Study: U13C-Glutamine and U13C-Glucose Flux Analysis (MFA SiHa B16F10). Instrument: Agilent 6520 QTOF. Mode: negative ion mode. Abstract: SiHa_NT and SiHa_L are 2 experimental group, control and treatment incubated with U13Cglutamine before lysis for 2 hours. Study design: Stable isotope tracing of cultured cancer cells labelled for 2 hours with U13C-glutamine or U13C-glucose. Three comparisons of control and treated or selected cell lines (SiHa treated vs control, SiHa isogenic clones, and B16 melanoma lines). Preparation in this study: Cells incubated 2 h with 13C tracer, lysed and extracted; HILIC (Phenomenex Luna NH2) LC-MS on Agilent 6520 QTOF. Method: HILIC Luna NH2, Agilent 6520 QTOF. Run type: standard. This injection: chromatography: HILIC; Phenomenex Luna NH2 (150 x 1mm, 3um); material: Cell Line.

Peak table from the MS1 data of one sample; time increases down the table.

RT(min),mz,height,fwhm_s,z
7.06,318.147,1.4e3,7,-
7.06,940.002,1.0e3,60,-
7.06,442.132,1.0e3,11,-
7.06,116.962,9.6e2,19,-
7.08,225.087,1.4e3,15,-
7.10,261.058,2.1e3,93,-
7.10,353.143,1.1e3,8,-
7.13,297.027,1.6e3,12,-
7.15,288.069,1.3e3,37,-
7.16,272.102,2.1e3,28,-
7.16,277.119,1.3e3,36,-
7.20,291.101,2.0e3,45,1
7.20,406.160,1.8e3,140,1
7.20,409.233,1.2e3,45,-
7.20,338.896,1.0e3,40,-
7.21,263.105,1.4e3,25,-
7.21,186.974,1.3e3,85,-
7.23,176.895,1.0e3,33,-
7.26,310.902,1.6e3,78,-
7.26,276.100,1.1e3,17,-
7.28,345.095,1.6e3,24,-
7.28,353.139,1.5e3,17,-
7.30,337.899,1.6e3,237,-
7.30,318.147,1.4e3,12,-
7.30,248.043,1.3e3,10,-
7.30,234.082,9.8e2,31,-
7.31,312.988,1.7e3,111,-
7.31,220.065,1.3e3,277,-
7.31,968.000,1.2e3,96,-
7.33,380.905,1.2e3,44,-
7.35,345.088,1.7e3,12,-
7.35,318.150,1.2e3,25,-
7.35,171.139,1.0e3,85,-
7.36,257.924,1.1e3,56,-
7.38,262.076,1.0e3,9,-
7.38,253.072,9.9e2,14,-
7.40,290.062,1.4e3,34,-
7.41,332.272,1.2e3,13,-
7.41,196.995,1.1e3,120,-
7.48,310.903,1.4e3,22,-
7.51,442.134,1.1e3,10,-
7.51,381.090,1.0e3,30,-
7.53,195.907,1.2e3,37,-
7.55,465.165,1.6e3,15,-
7.55,210.932,9.9e2,25,-
7.58,297.029,1.6e3,118,-
7.58,277.122,1.2e3,15,-
7.61,353.140,1.4e3,10,-
7.61,290.062,1.2e3,11,-
7.63,345.093,1.6e3,17,-
7.63,318.148,1.2e3,12,-
7.65,332.270,1.3e3,41,1
7.65,727.996,1.2e3,28,-
7.66,233.046,1.7e3,10,-
7.68,235.182,1.2e3,39,-
7.68,277.117,1.1e3,9,-
7.71,356.995,2.4e3,137,-
7.71,272.102,1.9e3,30,-
7.73,442.137,1.2e3,40,-
7.75,293.891,9.9e2,53,-
7.76,338.901,1.1e3,15,-
7.78,345.013,1.2e3,45,-
7.78,330.994,1.2e3,61,-
7.80,393.291,1.1e3,66,-
7.81,290.059,1.4e3,9,-
7.83,409.236,1.2e3,17,-
7.83,262.074,9.9e2,27,-
7.86,338.897,1.3e3,11,-
7.91,345.089,1.6e3,11,-
7.95,318.151,1.4e3,15,-
7.95,263.102,1.2e3,27,-
7.96,290.063,1.3e3,17,-
7.96,194.056,1.2e3,26,-
7.96,330.995,1.2e3,12,-
7.96,277.118,1.2e3,20,-
7.98,272.101,1.6e3,7,-
7.98,335.902,1.5e3,75,-
8.00,310.902,1.3e3,73,-
8.01,353.139,1.6e3,40,-
8.01,361.186,1.1e3,59,-
8.03,880.022,1.4e3,261,-
8.05,286.104,1.6e3,88,-
8.05,176.896,1.1e3,31,-
8.10,233.048,1.7e3,24,-
8.10,338.898,1.1e3,41,-
8.11,272.103,2.1e3,44,-
8.11,465.166,1.8e3,11,-
8.11,345.014,1.3e3,64,-
8.11,968.002,1.0e3,97,-
8.15,143.108,1.1e3,89,-
8.16,263.008,2.5e3,10,-
8.16,121.030,1.8e3,15,-
8.16,599.234,1.2e3,43,1
8.20,263.102,9.9e2,11,-
8.21,235.183,1.0e3,13,-
8.21,284.269,9.9e2,14,-
8.25,351.094,1.2e3,11,-
8.25,156.948,1.1e3,12,-
8.26,290.062,1.4e3,33,-
8.26,263.106,1.1e3,9,-
8.26,361.183,1.0e3,6,-
8.26,351.098,1.0e3,38,-
8.26,248.047,1.0e3,4,-
8.28,406.161,1.7e3,89,-
8.30,297.031,1.6e3,11,-
8.31,291.101,2.2e3,111,-
8.31,210.931,1.0e3,46,-
8.35,361.189,1.1e3,7,-
8.38,409.222,1.0e3,11,-
8.40,263.102,1.4e3,12,-
8.40,312.985,1.2e3,9,-
8.40,330.993,1.1e3,29,-
8.41,465.164,1.5e3,12,-
8.43,209.069,1.9e3,137,-
8.43,284.268,1.0e3,71,-
8.46,361.187,1.1e3,49,-
8.48,152.003,1.8e3,13,-
8.48,332.272,9.7e2,29,-
8.50,349.079,1.2e3,41,-
8.51,263.107,1.3e3,10,-
8.53,214.145,1.7e3,17,-
8.53,212.078,1.0e3,27,-
8.55,409.234,1.1e3,13,-
8.58,338.900,9.9e2,12,-
8.60,233.047,1.8e3,33,-
8.61,277.118,1.4e3,28,-
8.63,272.101,1.7e3,10,-
8.63,312.987,1.4e3,37,-
8.66,327.030,1.3e3,33,-
8.66,194.058,1.0e3,33,-
8.68,248.046,1.2e3,24,-
8.70,304.064,1.2e3,59,-
8.70,332.268,1.0e3,19,-
8.71,209.068,1.5e3,8,-
8.75,599.234,1.0e3,32,-
8.75,349.078,9.7e2,16,-
8.76,465.167,1.6e3,15,-
8.76,263.106,1.4e3,9,-
8.76,263.048,1.3e3,20,-
8.76,1041.042,1.2e3,130,-
8.76,286.049,1.1e3,34,-
8.80,233.048,1.8e3,25,-
8.83,261.124,9.8e2,25,-
8.86,155.948,1.7e3,102,-
8.88,334.144,2.1e3,231,-
8.88,157.122,1.7e3,22,-
8.91,806.989,1.7e3,140,-
8.91,156.946,1.3e3,39,-
8.93,225.081,1.3e3,17,-
8.96,263.102,1.1e3,14,-
8.98,330.992,1.1e3,8,-
8.98,120.034,9.6e2,13,-
9.01,465.165,1.4e3,9,-
9.06,377.185,9.6e2,31,-
9.08,290.063,1.4e3,24,-
9.11,195.040,1.2e3,5,-
9.13,233.043,1.1e3,11,-
9.13,276.102,1.1e3,8,-
9.15,339.034,1.0e3,48,-
9.18,277.122,1.1e3,11,-
9.18,234.080,1.1e3,62,-
9.18,263.101,9.7e2,12,-
9.21,330.919,1.7e3,17,-
9.21,353.137,1.6e3,13,-
9.21,331.100,1.1e3,19,-
9.23,327.029,1.6e3,41,-
9.23,120.037,1.1e3,19,-
9.23,262.069,1.0e3,8,-
9.23,257.924,9.7e2,36,-
9.23,635.210,9.6e2,70,-
9.28,248.045,1.9e3,31,-
9.28,210.932,1.7e3,44,-
9.28,347.091,1.2e3,13,-
9.30,329.094,1.6e3,25,-
9.30,312.908,1.5e3,15,-
9.30,369.241,1.0e3,21,-
9.31,367.244,1.9e3,32,-
9.31,288.068,1.7e3,42,-
9.33,443.135,1.7e3,14,-
9.33,276.046,1.4e3,7,-
9.35,442.136,1.3e3,40,-
9.41,443.132,1.8e3,25,-
9.41,353.140,1.5e3,49,-
9.41,465.170,1.4e3,25,-
9.41,389.117,1.3e3,42,-
9.43,234.923,9.7e2,10,-
9.43,261.126,9.7e2,32,-
9.46,277.118,1.3e3,19,-
9.46,389.308,1.3e3,53,-
9.46,141.017,1.0e3,47,-
9.48,233.047,1.4e3,12,-
9.50,356.998,1.1e3,11,-
9.51,143.108,1.2e3,66,-
9.53,286.914,1.1e3,25,-
9.53,361.188,1.1e3,31,-
9.55,310.903,1.2e3,42,-
9.56,258.922,2.5e3,34,-
9.56,291.099,1.7e3,28,-
9.56,272.100,1.4e3,9,-
9.56,141.019,9.7e2,6,-
9.61,196.997,1.1e3,13,-
9.61,234.079,9.9e2,52,-
9.63,356.995,1.2e3,43,-
9.66,253.023,2.5e3,20,-
9.66,312.987,1.1e3,26,-
9.70,263.007,2.2e3,77,-
9.75,233.048,1.4e3,29,-
9.76,290.067,1.3e3,5,-
9.78,265.148,2.1e3,95,-
9.78,171.139,1.0e3,63,-
9.80,291.101,1.6e3,76,-
9.81,277.121,1.4e3,39,-
9.81,406.162,1.2e3,14,-
9.85,286.912,1.1e3,20,-
9.86,225.080,1.2e3,63,-
9.88,210.932,1.4e3,82,-
9.90,272.103,1.8e3,60,-
9.90,443.134,1.5e3,27,-
9.90,347.092,1.2e3,15,-
9.90,432.254,9.8e2,10,-
9.91,465.166,1.4e3,6,-
9.91,262.073,1.0e3,7,-
9.93,290.064,1.3e3,47,-
9.93,261.129,9.6e2,6,-
9.96,880.022,1.4e3,251,-
9.96,273.097,1.4e3,13,-
9.98,120.035,9.9e2,11,-
10.00,377.187,1.1e3,36,-
10.01,178.970,1.6e3,20,-
10.08,155.948,1.8e3,78,-
10.08,312.991,1.2e3,23,-
10.10,253.022,2.3e3,33,-
10.10,389.122,1.1e3,8,-
10.11,347.093,1.2e3,19,-
10.13,285.047,2.5e3,88,-
10.15,116.964,1.0e3,19,-
10.15,351.104,9.6e2,10,-
10.18,248.044,1.6e3,45,-
10.18,196.995,1.3e3,41,-
10.20,220.066,1.1e3,22,-
10.21,288.069,1.8e3,85,-
10.21,258.922,1.5e3,81,-
10.21,353.139,1.4e3,21,-
10.25,361.192,1.1e3,13,-
10.25,329.097,9.9e2,13,-
10.28,286.103,1.4e3,127,-
10.28,276.050,1.1e3,83,-
10.30,336.902,1.7e3,9,-
10.30,241.074,1.5e3,10,-
10.31,258.924,1.5e3,6,-
10.31,465.162,1.1e3,8,-
10.33,233.053,1.1e3,9,-
10.33,263.104,1.0e3,10,-
10.35,261.057,2.1e3,15,-
10.38,389.311,1.1e3,8,-
10.41,465.168,1.2e3,18,-
10.41,233.049,1.2e3,55,-
10.41,351.108,1.1e3,23,-
10.41,409.209,9.8e2,28,-
10.43,331.098,9.8e2,25,-
10.45,241.073,1.9e3,76,-
10.45,261.057,1.6e3,35,-
10.46,347.097,1.2e3,33,-
10.48,231.087,1.3e3,44,-
10.50,389.309,1.2e3,54,-
10.50,329.093,1.1e3,44,-
10.50,194.060,9.7e2,19,-
10.51,128.037,1.4e3,18,-
10.51,312.988,1.3e3,64,-
10.53,353.142,1.5e3,38,-
10.53,389.117,1.4e3,11,-
10.53,310.902,1.2e3,60,-
10.58,273.100,1.3e3,28,-
10.58,443.120,1.0e3,14,-
10.61,389.120,1.3e3,22,-
10.66,156.945,1.2e3,16,-
10.66,263.105,1.0e3,16,-
10.68,377.186,1.2e3,48,-
10.70,250.075,1.1e3,11,-
10.73,273.102,1.2e3,7,-
10.75,209.069,1.4e3,42,-
10.75,261.128,9.5e2,12,-
10.76,155.948,1.8e3,54,-
10.78,248.046,1.3e3,42,-
10.78,432.265,9.7e2,8,-
10.80,332.099,1.0e3,27,-
10.83,225.081,1.0e3,36,-
10.85,327.023,1.6e3,32,-
10.85,277.120,1.3e3,39,-
10.86,250.069,9.9e2,18,-
10.88,331.098,1.0e3,12,-
10.90,339.035,1.3e3,78,-
10.93,432.257,1.2e3,36,-
10.93,234.923,1.0e3,39,-
10.95,261.126,1.0e3,10,-
10.95,276.051,1.0e3,34,-
10.95,233.925,9.9e2,30,-
10.96,286.913,2.5e3,95,-
10.96,273.100,1.2e3,42,-
10.98,263.106,1.1e3,13,-
11.00,291.103,1.5e3,21,1
11.01,272.101,1.3e3,53,-
11.01,290.068,1.1e3,12,-
11.01,288.067,1.1e3,6,-
11.03,156.947,1.4e3,41,-
11.03,361.192,1.2e3,51,-
11.03,231.090,1.1e3,19,-
11.03,465.170,1.0e3,14,-
11.05,377.189,1.0e3,23,-
11.06,157.124,1.4e3,161,-
11.06,175.165,9.9e2,17,-
11.08,473.280,1.0e3,27,-
11.10,443.130,1.0e3,23,-
11.13,231.087,1.3e3,7,-
11.16,344.984,1.4e3,23,-
11.16,319.139,1.0e3,9,-
11.18,362.987,1.5e3,24,-
11.20,277.122,1.5e3,79,-
11.20,156.949,1.1e3,16,-
11.21,266.003,1.1e3,20,-
11.25,288.070,1.4e3,11,-
11.26,392.291,1.3e3,45,-
11.28,263.009,1.8e3,28,-
11.28,494.291,1.0e3,27,-
11.30,353.140,1.3e3,20,-
11.30,234.923,1.0e3,30,-
11.31,192.071,2.2e3,258,-
11.31,101.026,1.3e3,24,-
11.31,241.072,1.2e3,25,-
11.33,983.000,1.2e3,77,-
11.33,263.050,9.8e2,6,-
11.33,233.927,9.6e2,14,-
11.35,156.947,1.5e3,12,-
11.35,261.129,1.2e3,24,-
11.36,291.098,1.4e3,8,-
11.36,331.098,1.0e3,31,-
11.36,329.095,9.6e2,51,-
11.38,210.933,1.3e3,33,-
11.38,261.057,1.3e3,29,-
11.40,361.190,1.2e3,23,-
11.41,347.094,1.5e3,22,-
11.41,327.027,1.5e3,6,-
11.41,448.257,1.2e3,50,-
11.41,286.099,9.9e2,6,-
11.43,339.035,1.4e3,53,-
11.43,288.911,1.2e3,62,-
11.45,310.903,1.1e3,24,-
11.45,195.037,9.9e2,21,-
11.46,248.046,1.4e3,21,-
11.46,377.189,1.0e3,30,-
11.48,258.922,1.3e3,27,-
11.50,304.065,2.2e3,175,-
11.50,389.118,1.2e3,35,-
11.50,235.183,9.7e2,23,-
11.51,361.186,1.3e3,5,-
11.53,291.102,1.4e3,8,-
11.53,465.161,9.7e2,17,-
11.55,489.288,9.6e2,16,-
11.56,156.949,1.6e3,13,-
11.56,288.067,1.4e3,12,-
11.58,272.099,1.2e3,14,-
11.58,263.105,1.0e3,7,-
11.63,331.103,1.6e3,30,-
11.63,263.007,1.3e3,6,-
11.63,443.133,9.7e2,22,-
11.65,331.107,1.6e3,31,-
11.65,327.026,1.4e3,32,-
11.65,250.075,1.2e3,58,-
11.66,353.144,1.2e3,28,-
11.66,389.120,1.1e3,8,-
11.68,288.071,1.4e3,42,-
11.70,388.139,1.1e3,11,-
11.70,392.294,1.0e3,16,-
11.71,223.047,1.4e3,24,-
11.71,347.097,1.2e3,17,-
11.71,175.164,9.6e2,51,-
11.73,291.104,1.6e3,19,-
11.75,361.188,1.0e3,24,-
11.75,233.924,1.0e3,10,-
11.76,406.162,1.2e3,112,-
11.76,208.936,1.1e3,9,-
11.78,275.107,2.3e3,58,-
11.78,283.267,1.9e3,22,-
11.78,211.076,1.6e3,14,-
11.78,494.297,1.1e3,8,-
11.80,156.952,2.4e3,14,-
11.80,339.040,1.2e3,19,-
11.80,377.185,9.5e2,44,-
11.83,249.039,2.2e3,4,-
11.85,165.038,1.1e3,4,-
11.86,253.022,2.5e3,128,-
11.86,211.074,1.5e3,9,-
11.86,389.120,9.8e2,31,-
11.88,318.150,1.1e3,5,-
11.88,248.047,1.0e3,20,-
11.90,261.129,1.2e3,74,-
11.90,388.133,9.7e2,7,-
11.91,347.091,1.1e3,12,-
11.93,291.100,1.6e3,8,-
11.93,223.035,1.5e3,9,-
